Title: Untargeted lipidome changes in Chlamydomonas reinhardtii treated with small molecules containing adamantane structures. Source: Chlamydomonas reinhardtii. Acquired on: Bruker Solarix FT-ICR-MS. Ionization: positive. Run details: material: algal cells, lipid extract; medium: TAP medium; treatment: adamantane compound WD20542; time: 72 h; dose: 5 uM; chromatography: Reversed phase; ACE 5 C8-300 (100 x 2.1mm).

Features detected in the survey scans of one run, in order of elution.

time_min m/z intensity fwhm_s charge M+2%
27.82 645.528 2.1e6 3 - -
27.82 355.296 1.8e6 32 - -
27.83 782.780 5.1e6 5 - -
27.83 768.606 3.3e6 23 - -
27.85 736.728 6.1e6 8 - -
27.85 437.353 5.6e6 13 2 -
27.85 437.371 3.0e6 21 - -
27.85 236.853 1.9e6 19 3 -
27.86 874.545 5.2e6 20 - -
27.86 820.632 4.8e6 40 - -
27.86 424.347 2.5e6 13 2 -
27.87 848.609 4.3e6 15 1 -
27.87 768.569 2.8e6 27 - -
27.87 254.195 2.8e6 75 3 -
27.87 710.686 2.1e6 10 1 -
27.87 900.617 2.1e6 36 1 -
27.87 822.715 1.8e6 8 - -
27.88 736.300 4.8e6 6 - -
27.88 381.806 4.1e6 37 - -
27.88 437.383 2.8e6 10 2 -
27.88 763.685 2.1e6 12 - -
27.88 184.405 2.1e6 9 - -
27.88 769.609 1.8e6 33 - -
27.89 820.587 3.4e6 70 - -
27.89 875.547 3.1e6 15 - -
27.89 254.207 3.0e6 9 3 -
27.89 848.543 2.5e6 15 1 -
27.89 1654.967 2.4e6 7 1 -
27.89 236.864 2.1e6 25 3 -
27.89 737.775 2.0e6 5 - -
27.89 437.872 1.9e6 14 - -
27.90 368.244 7.7e6 5 - -
27.90 736.328 6.0e6 4 - -
27.90 184.140 3.8e6 14 - -
27.90 153.982 2.7e6 7 - -
27.90 1593.281 2.2e6 15 1 70
27.91 901.698 3.0e6 20 - -
27.91 1945.029 2.8e6 7 - -
27.92 736.800 2.8e6 18 - -
27.92 1656.993 2.5e6 7 - -
27.92 738.676 2.2e6 9 - -
27.92 645.623 2.1e6 4 - -
27.92 763.360 2.1e6 10 - -
27.92 646.554 2.1e6 4 - -
27.92 1421.121 1.7e6 18 - -
27.93 736.826 3.1e6 20 - -
27.93 737.318 2.7e6 16 - -
27.93 736.879 1.9e6 24 1 -
27.93 736.159 1.9e6 5 1 -
27.95 930.584 5.1e6 30 - -
27.95 1501.168 1.7e6 5 - -
27.96 900.746 6.2e6 15 - -
27.96 900.691 5.2e6 33 - -
27.96 236.858 3.9e6 13 3 -
27.96 355.257 2.8e6 25 2 -
27.96 765.557 2.6e6 42 - -
27.96 190.653 2.1e6 43 - -
27.97 254.202 6.2e6 24 3 -
27.97 1936.611 5.6e6 17 - -
27.97 153.983 3.9e6 6 - -
27.97 254.208 3.0e6 40 - -
27.97 1924.143 3.0e6 23 - -
27.98 368.347 5.4e6 9 - -
27.98 737.789 3.1e6 7 - -
27.99 737.733 5.7e6 6 - -
27.99 1470.124 1.9e6 19 - -
27.99 382.299 1.7e6 46 - -
28.00 381.267 4.8e6 35 - -
28.00 901.752 3.7e6 21 - -
28.00 1445.725 2.9e6 25 1 -
28.00 355.791 1.8e6 13 - -
28.01 184.397 6.1e6 13 - -
28.01 1928.282 4.2e6 20 - -
28.01 254.536 2.6e6 27 - -
28.01 190.649 2.6e6 43 - -
28.01 737.840 1.9e6 7 - -
28.02 765.593 3.0e6 43 - -
28.02 381.314 2.6e6 33 - -
28.03 1932.404 5.1e6 7 - -
28.03 764.444 3.4e6 38 - -
28.03 739.443 3.1e6 32 - -
28.03 1924.104 2.9e6 7 - -
28.03 1944.985 2.9e6 7 - -
28.03 1445.915 2.2e6 19 1 -
28.05 1448.140 5.6e6 23 1 -
28.05 1497.722 2.6e6 33 1 53
28.05 737.910 1.8e6 10 - -
28.06 1471.917 6.4e6 27 1 52
28.06 245.528 6.2e6 13 - -
28.06 1500.101 4.7e6 10 - -
28.06 153.981 3.8e6 11 - -
28.06 737.805 3.3e6 5 - -
28.06 737.857 2.8e6 12 - -
28.06 1498.928 2.4e6 21 - -
28.06 872.523 2.3e6 15 - -
28.06 1495.121 1.9e6 18 - -
28.07 245.887 2.5e6 13 - -
28.07 740.551 1.7e6 39 - -
28.08 736.239 3.7e6 7 - -
28.08 736.811 2.7e6 19 - -
